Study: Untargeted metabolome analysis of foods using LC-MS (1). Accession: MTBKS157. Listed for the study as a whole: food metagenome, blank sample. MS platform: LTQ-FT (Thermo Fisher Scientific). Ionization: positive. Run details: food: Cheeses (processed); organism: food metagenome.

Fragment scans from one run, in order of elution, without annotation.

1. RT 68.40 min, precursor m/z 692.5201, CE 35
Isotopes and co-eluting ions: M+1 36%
```text
447.4415/41
550.3978/103
551.6245/1000
603.3568/63
617.1870/34
646.4405/40
650.9476/168
656.1562/31
```

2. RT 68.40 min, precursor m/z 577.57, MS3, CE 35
```text
179.1821/177
204.7977/111
237.2585/130
239.1560/790
247.1111/115
265.3155/1000
312.3730/146
320.8246/97
321.4255/77
340.4637/41
419.1882/69
503.4299/90
559.7761/97
```

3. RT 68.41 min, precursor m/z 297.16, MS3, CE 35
```text
209.1096/149
223.1272/31
237.2057/397
238.2232/178
251.1621/126
252.2045/49
269.2450/1000
270.1116/48
279.0200/99
```

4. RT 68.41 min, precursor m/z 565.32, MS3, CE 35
```text
253.2011/59
341.4944/1000
396.3015/59
429.5245/196
443.3575/162
477.3556/395
487.3642/79
490.9556/140
492.4182/71
505.2556/79
506.3920/428
522.4174/69
536.8607/178
537.6254/102
547.3606/355
548.7421/135
549.4642/94
550.3627/192
```

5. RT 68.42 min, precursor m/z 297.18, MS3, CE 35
```text
209.1369/73
223.2809/33
237.0604/276
238.1970/226
251.3108/138
269.1672/1000
270.1683/107
279.1535/94
```

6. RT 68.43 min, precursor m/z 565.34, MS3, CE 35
```text
227.3640/133
341.3520/891
443.3140/269
444.2936/238
477.3788/793
478.5103/489
482.7783/201
492.4208/137
493.2110/130
506.5038/1000
507.3372/436
522.4067/333
523.4463/202
537.4136/130
538.3398/151
547.4680/362
548.2707/243
550.4760/779
```

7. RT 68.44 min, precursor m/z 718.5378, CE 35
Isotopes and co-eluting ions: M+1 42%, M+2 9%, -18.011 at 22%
```text
577.0684/225
577.6688/1000
705.3715/31
```

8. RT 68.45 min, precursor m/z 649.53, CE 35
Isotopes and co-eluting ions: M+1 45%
```text
184.0439/909
321.1463/236
330.0677/180
408.4597/254
416.4073/408
427.0209/257
431.7062/355
444.3744/195
449.4842/296
459.0948/577
508.1607/199
540.4534/373
561.5098/549
572.5035/289
588.1834/225
607.1859/321
631.4803/1000
643.0740/191
```

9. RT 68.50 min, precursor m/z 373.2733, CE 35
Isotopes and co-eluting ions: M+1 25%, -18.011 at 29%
```text
337.3112/96
355.3192/1000
```

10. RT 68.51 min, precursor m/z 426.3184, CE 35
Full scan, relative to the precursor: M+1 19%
```text
355.3427/227
373.2217/1000
391.0589/125
```

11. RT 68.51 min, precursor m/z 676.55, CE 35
```text
504.0068/1000
508.6931/176
517.4783/567
569.2255/390
609.1075/247
632.4697/266
658.7551/331
660.0516/433
```

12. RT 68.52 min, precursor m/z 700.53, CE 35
```text
266.2902/68
337.2949/239
364.3802/1000
554.3000/30
569.4109/36
570.6661/76
599.0077/46
664.4390/31
682.7425/107
```

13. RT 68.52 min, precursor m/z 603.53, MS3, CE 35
```text
179.3123/68
191.3537/168
195.3752/102
265.4056/1000
321.1874/163
401.1676/89
```

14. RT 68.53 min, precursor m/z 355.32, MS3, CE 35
```text
198.9974/97
201.1194/59
209.2131/89
213.1809/208
223.1327/60
227.2548/181
241.1535/187
245.2255/91
247.3144/63
255.0831/80
259.1955/141
263.3391/48
273.1775/173
295.0842/135
299.2891/64
309.2774/80
319.3945/424
337.3282/1000
```

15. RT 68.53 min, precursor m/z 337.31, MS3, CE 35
```text
201.3637/37
209.1648/273
227.1893/114
251.1760/36
267.3488/62
319.2736/1000
```

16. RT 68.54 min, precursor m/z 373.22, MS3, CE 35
```text
337.3268/164
355.3071/1000
```

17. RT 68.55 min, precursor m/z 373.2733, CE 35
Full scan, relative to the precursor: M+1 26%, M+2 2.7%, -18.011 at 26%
```text
319.4216/37
337.3355/91
355.3192/1000
```

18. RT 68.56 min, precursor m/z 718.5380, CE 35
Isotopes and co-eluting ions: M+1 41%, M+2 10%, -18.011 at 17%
```text
553.0873/259
577.8191/1000
578.7010/821
621.5762/97
660.1254/194
700.8112/169
```

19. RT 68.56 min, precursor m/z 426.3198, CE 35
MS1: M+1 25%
```text
355.3131/195
373.2542/1000
390.4233/87
391.2037/74
408.3510/53
```

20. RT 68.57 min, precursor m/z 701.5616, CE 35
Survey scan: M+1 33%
```text
228.9722/41
247.9376/37
326.0450/87
338.3408/122
344.7261/51
364.3683/1000
365.3217/234
456.1968/39
467.1849/66
554.6213/38
560.3848/59
604.4068/85
607.2508/54
615.0805/51
642.8171/82
682.3956/126
683.5226/278
684.2166/172
```

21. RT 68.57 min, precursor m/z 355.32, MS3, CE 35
```text
145.1091/69
159.1580/94
185.1643/65
187.1674/65
199.1557/153
209.1375/161
213.2381/176
215.1151/67
227.1264/448
241.2310/274
245.2490/265
259.2222/73
273.2260/183
285.2318/63
295.2434/131
299.3076/112
319.2937/793
337.3023/1000
```

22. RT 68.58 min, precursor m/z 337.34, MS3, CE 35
```text
209.2032/196
227.2066/130
319.3665/1000
```

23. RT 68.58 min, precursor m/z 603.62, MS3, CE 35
```text
205.1973/157
224.7753/92
265.3109/1000
285.1123/192
303.3560/150
321.3086/218
339.5273/452
385.8595/180
529.4689/402
```

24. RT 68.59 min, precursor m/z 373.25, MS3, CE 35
```text
260.5914/32
319.3575/72
337.4219/146
355.3818/1000
```

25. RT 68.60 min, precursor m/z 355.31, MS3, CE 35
```text
181.1462/76
187.2549/57
189.2676/46
201.1633/72
209.1443/109
213.1322/167
225.2585/61
227.2160/198
239.2676/154
241.1377/179
245.1743/161
247.4107/58
255.2333/129
259.1721/48
261.3706/166
295.3444/208
319.3956/267
337.3352/1000
```

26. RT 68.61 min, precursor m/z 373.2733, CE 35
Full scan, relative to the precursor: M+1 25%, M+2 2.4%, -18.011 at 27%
```text
319.2510/37
337.3553/86
355.3980/1000
```

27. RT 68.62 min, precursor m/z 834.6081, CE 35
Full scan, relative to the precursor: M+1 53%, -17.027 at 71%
```text
491.0034/152
591.6080/158
605.9742/725
606.8329/172
629.8955/234
646.8588/92
649.3885/55
669.5983/373
674.6940/133
678.0604/1000
728.2314/213
766.4132/386
775.2672/104
781.5727/68
798.5970/98
800.7696/649
816.3271/646
817.4052/504
```

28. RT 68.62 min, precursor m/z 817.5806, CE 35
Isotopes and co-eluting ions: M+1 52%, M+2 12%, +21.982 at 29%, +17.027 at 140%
```text
319.2439/44
355.3696/395
373.2784/1000
390.7808/35
478.2523/38
781.1851/374
799.3395/508
```

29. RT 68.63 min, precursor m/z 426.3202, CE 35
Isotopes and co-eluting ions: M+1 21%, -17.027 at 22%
```text
355.3541/176
373.1748/1000
391.0539/145
```

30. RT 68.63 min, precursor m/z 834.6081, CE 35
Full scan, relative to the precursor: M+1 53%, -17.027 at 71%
```text
409.4985/358
426.9442/591
553.3093/302
569.1533/418
649.2582/135
650.5377/180
664.4937/314
677.6763/386
717.8008/210
763.0346/157
763.9694/135
816.7800/705
817.9380/200
826.5660/1000
```

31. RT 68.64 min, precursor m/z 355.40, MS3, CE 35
```text
145.0444/62
159.1119/75
185.2223/87
199.0698/115
209.1862/102
213.2528/211
215.1493/81
227.1544/314
241.1863/284
245.1107/260
255.2460/147
273.2079/171
295.3863/171
299.3195/75
309.3873/59
313.2307/60
319.3622/636
337.3275/1000
```

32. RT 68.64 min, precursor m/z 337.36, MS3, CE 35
```text
209.2154/149
227.2144/52
319.2559/1000
```

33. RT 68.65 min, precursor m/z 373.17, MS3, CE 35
```text
319.3150/64
337.2326/100
355.3817/1000
```

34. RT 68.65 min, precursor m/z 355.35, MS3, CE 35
```text
171.0845/103
173.1053/231
201.1466/99
213.2384/117
221.1183/307
223.0443/118
227.2176/291
229.0703/96
237.2970/104
241.4118/307
245.1310/308
246.9942/221
255.3972/255
259.2183/124
261.3847/135
273.2762/222
319.2897/715
337.2864/1000
```

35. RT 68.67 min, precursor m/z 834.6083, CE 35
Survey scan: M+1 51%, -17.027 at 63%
```text
226.2786/134
423.4548/197
466.4695/521
507.0269/250
516.1814/235
647.5010/328
674.4841/707
688.6673/142
692.5512/302
713.9225/437
723.5696/210
743.6556/512
747.1870/272
760.3658/134
798.1636/266
798.9672/131
817.5534/1000
818.5749/245
```

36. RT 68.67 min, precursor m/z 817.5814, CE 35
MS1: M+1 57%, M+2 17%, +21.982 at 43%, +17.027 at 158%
```text
319.3684/47
373.2386/1000
390.9614/68
763.2624/32
781.3865/218
799.2590/757
```

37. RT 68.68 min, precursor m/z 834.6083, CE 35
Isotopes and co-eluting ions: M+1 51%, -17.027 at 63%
```text
253.0511/210
256.8726/68
370.7169/94
461.4482/129
553.1470/96
589.2485/281
650.6185/628
688.1332/464
696.5745/144
716.7741/490
789.3499/519
795.5878/399
799.2240/136
800.4421/56
817.5261/477
821.1334/1000
822.3887/530
827.0152/492
```

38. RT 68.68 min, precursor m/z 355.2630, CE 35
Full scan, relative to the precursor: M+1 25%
```text
145.0401/63
159.0718/64
199.1574/103
209.2129/58
213.1519/121
227.1865/149
235.1370/64
241.2512/177
245.1773/144
255.2042/57
259.2176/76
261.2978/74
273.3104/82
295.3655/77
299.1837/82
309.3420/75
319.3199/514
337.3433/1000
```

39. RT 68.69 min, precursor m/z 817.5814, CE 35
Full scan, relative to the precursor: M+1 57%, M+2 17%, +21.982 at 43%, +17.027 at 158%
```text
337.1963/44
356.3959/216
373.2693/1000
374.2840/295
753.5643/57
769.2325/32
781.2461/381
782.2643/162
799.3757/589
800.4836/420
801.5667/30
```

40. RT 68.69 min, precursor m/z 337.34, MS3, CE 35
```text
158.9866/53
181.1605/31
182.9071/33
209.0627/212
227.0450/109
237.3530/52
239.2034/90
241.2490/37
263.3161/69
269.2596/51
279.4100/70
309.1952/199
319.2949/1000
```

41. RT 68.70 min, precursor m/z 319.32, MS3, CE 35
```text
143.4178/61
169.2154/60
173.3051/58
181.2173/65
195.2318/167
208.6768/174
209.2810/1000
211.1406/176
223.2684/524
225.2484/86
226.8831/81
235.2763/79
237.2557/153
249.3027/126
263.0999/661
277.1393/174
291.3756/117
304.3416/203
```

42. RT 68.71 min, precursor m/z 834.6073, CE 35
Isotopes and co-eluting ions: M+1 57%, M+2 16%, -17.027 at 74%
```text
390.3341/133
407.3034/253
550.8954/631
649.2437/813
698.9410/388
728.9254/142
816.4314/1000
```

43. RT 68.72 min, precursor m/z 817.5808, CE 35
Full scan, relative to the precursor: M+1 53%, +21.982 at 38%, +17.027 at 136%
```text
355.3049/594
373.1842/1000
391.0638/64
780.6262/44
781.3799/220
799.3541/697
```

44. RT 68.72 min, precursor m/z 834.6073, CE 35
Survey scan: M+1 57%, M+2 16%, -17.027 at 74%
```text
245.9534/325
509.3526/364
555.1268/616
559.6197/616
578.3414/362
633.7496/966
648.5028/413
650.5922/480
655.4677/407
671.1710/441
704.6037/598
730.1574/345
746.5130/426
747.4420/313
748.7324/456
761.7031/479
781.4645/432
818.5653/1000
```

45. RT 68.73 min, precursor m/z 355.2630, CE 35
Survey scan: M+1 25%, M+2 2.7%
```text
144.9550/71
158.9634/90
199.1739/93
201.1224/83
209.1757/91
213.1377/183
227.1697/340
241.2187/284
245.0916/234
247.1532/92
259.3105/79
261.1550/79
273.1529/101
299.3115/77
313.1927/69
313.9370/83
319.2895/520
337.2486/1000
```

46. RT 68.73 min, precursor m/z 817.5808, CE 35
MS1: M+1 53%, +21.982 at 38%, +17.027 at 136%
```text
292.8803/31
356.3762/661
373.2003/1000
374.1073/753
374.7835/43
391.0753/31
600.6668/42
775.4131/53
781.4079/208
782.4902/219
799.4608/536
800.4461/588
```

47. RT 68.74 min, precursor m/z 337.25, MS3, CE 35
```text
172.8297/35
209.1398/132
211.2080/46
223.1922/89
225.1500/76
227.1606/40
229.1927/36
239.2686/63
249.3440/42
255.3375/48
261.1406/31
267.2960/43
279.3633/35
281.2243/40
293.2559/42
295.2859/105
309.3889/126
319.3593/1000
```

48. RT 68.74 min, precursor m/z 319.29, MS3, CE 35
```text
132.9254/53
157.0841/44
166.9646/100
185.3323/52
195.3185/156
208.9984/1000
211.2239/393
223.1906/322
224.9352/125
249.0827/449
251.4330/101
263.2207/463
273.1347/66
277.5923/61
290.2849/133
291.3021/53
```

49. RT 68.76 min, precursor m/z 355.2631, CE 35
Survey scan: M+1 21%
```text
159.0604/73
199.1897/128
201.1974/64
209.2533/104
213.1576/239
215.2113/84
227.2195/275
241.1909/178
245.1580/155
247.2513/60
255.1674/88
259.2491/108
273.1545/115
295.3492/121
299.2625/74
309.1917/86
319.2495/507
337.2810/1000
```

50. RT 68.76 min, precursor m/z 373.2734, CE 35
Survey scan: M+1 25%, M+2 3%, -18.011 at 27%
```text
320.3508/44
338.2256/90
355.3185/106
356.3078/1000
```

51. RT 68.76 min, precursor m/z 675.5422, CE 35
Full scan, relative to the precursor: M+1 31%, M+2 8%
```text
252.3173/148
365.0592/443
409.2561/266
429.4109/175
533.6934/457
549.6286/107
568.9068/217
586.0706/246
592.6524/151
655.2000/570
657.5923/1000
659.8989/321
```

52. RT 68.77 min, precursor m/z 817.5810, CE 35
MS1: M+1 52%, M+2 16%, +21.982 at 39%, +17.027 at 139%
```text
373.3040/1000
374.2012/237
680.0342/145
763.1660/54
781.3940/222
782.3965/518
800.2471/691
800.9175/46
```

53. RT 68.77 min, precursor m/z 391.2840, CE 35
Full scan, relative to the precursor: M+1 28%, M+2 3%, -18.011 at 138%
```text
149.1378/144
149.9497/68
156.9237/40
167.1783/73
197.0864/32
207.0826/42
277.0635/55
279.0860/140
280.0314/70
326.3162/68
343.2463/96
346.2455/61
356.3541/709
360.3731/35
374.2187/1000
375.1108/84
378.4314/67
385.8256/68
```

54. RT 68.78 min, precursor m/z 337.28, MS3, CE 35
```text
131.1331/41
199.1783/62
209.0606/114
227.2897/54
243.0536/74
263.2330/62
293.4161/128
309.2637/55
319.3030/1000
```

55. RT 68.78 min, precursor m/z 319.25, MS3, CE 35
```text
207.2094/45
209.1786/1000
223.3147/232
227.6227/37
234.0222/37
237.0122/315
247.4461/52
249.3265/84
251.2018/116
263.2599/217
275.3811/34
290.5000/49
291.4402/52
304.5163/43
```

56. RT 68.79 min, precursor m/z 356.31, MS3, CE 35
```text
186.1101/47
190.0914/47
214.1800/126
216.1916/90
227.1323/64
228.2695/187
241.2325/48
242.1613/198
245.2225/115
246.2984/99
256.1996/99
273.1670/59
274.1755/115
296.1548/70
300.4992/63
310.3843/70
320.3812/475
338.2957/1000
```

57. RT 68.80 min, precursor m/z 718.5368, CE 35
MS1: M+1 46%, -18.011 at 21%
```text
577.5385/1000
```

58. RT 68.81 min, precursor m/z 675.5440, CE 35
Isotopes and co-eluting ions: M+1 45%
```text
251.8180/97
376.3796/103
390.1636/164
401.3648/73
447.1389/89
527.2980/117
559.9503/78
594.2924/104
598.3798/75
600.2595/167
612.3371/117
615.4644/73
626.4055/267
632.3608/65
657.0060/71
657.6069/1000
658.3954/218
666.0210/118
```

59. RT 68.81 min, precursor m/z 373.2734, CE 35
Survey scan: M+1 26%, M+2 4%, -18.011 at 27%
```text
338.2891/89
355.2698/76
356.3220/1000
```

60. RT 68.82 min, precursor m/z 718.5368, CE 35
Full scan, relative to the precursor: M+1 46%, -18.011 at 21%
```text
577.5862/849
578.5458/1000
669.9437/36
```

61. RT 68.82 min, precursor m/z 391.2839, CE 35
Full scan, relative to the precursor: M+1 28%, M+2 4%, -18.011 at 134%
```text
136.8618/104
148.8759/662
149.8754/160
175.1543/66
260.9220/208
277.1884/266
280.0009/246
299.1149/93
301.0378/72
312.9823/74
326.1308/147
328.8199/62
342.9422/237
343.8046/205
346.2365/220
356.3814/1000
374.2822/834
375.3850/182
```

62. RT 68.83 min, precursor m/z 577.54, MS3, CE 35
```text
177.1864/32
201.2232/79
219.0829/198
221.3975/44
239.1109/415
247.2397/249
265.2304/1000
303.5454/126
313.1676/59
321.2089/62
335.1509/31
337.4037/137
503.3152/200
503.9327/199
```

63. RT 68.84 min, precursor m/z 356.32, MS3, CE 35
```text
146.0638/67
188.1209/67
202.3019/74
214.2149/191
215.3499/82
227.0964/164
228.2082/407
242.1510/185
246.2312/165
247.2585/125
254.3398/128
255.2416/120
260.1709/91
262.1373/72
274.2805/233
296.2543/93
320.3280/484
338.2917/1000
```

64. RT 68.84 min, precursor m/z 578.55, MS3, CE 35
```text
265.0205/684
296.2126/1000
322.4044/621
503.6868/942
```

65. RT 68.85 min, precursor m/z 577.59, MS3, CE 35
```text
221.3640/71
239.2813/409
265.1190/1000
297.5249/287
303.7259/105
320.8560/63
321.4567/208
438.0731/376
541.7067/116
```

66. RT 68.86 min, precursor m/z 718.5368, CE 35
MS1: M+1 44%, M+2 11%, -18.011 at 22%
```text
576.6736/52
577.6337/1000
```

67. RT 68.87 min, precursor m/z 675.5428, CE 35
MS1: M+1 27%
```text
233.1998/134
311.0786/94
335.3902/67
397.4830/95
426.0159/93
431.6905/99
454.1672/234
481.7111/217
501.5524/58
509.1750/157
524.5829/221
600.3039/36
601.6372/104
610.2761/66
616.5610/68
631.3461/58
657.3970/1000
```

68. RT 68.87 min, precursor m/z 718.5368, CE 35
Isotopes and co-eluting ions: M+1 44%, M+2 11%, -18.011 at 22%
```text
577.5170/880
578.5300/1000
701.6855/58
```

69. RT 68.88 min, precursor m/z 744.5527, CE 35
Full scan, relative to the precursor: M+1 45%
```text
604.0804/587
604.7585/1000
```

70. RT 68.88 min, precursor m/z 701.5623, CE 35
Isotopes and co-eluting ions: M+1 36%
```text
267.2985/124
299.9120/38
338.0229/163
364.3022/1000
382.9100/171
388.3431/54
419.2525/41
553.9914/43
560.6484/106
587.4365/107
594.6428/87
620.2906/220
637.1287/127
648.4284/194
669.0945/55
683.5306/211
684.1682/104
```

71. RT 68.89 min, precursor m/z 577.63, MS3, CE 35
```text
177.2063/65
190.9624/65
201.2858/101
221.3589/45
239.1399/394
247.4196/125
265.4129/1000
267.2990/47
321.0952/93
503.5618/176
```

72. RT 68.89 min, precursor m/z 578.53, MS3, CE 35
```text
169.1014/121
176.9054/91
221.2949/75
239.1704/425
247.3027/291
248.3065/89
265.1776/1000
266.2988/149
504.2983/93
```

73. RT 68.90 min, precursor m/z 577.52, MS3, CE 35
```text
163.1434/171
173.0743/726
239.2130/144
265.2289/1000
503.4791/899
```

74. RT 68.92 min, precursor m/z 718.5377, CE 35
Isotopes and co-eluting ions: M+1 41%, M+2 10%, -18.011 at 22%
```text
577.5082/1000
```
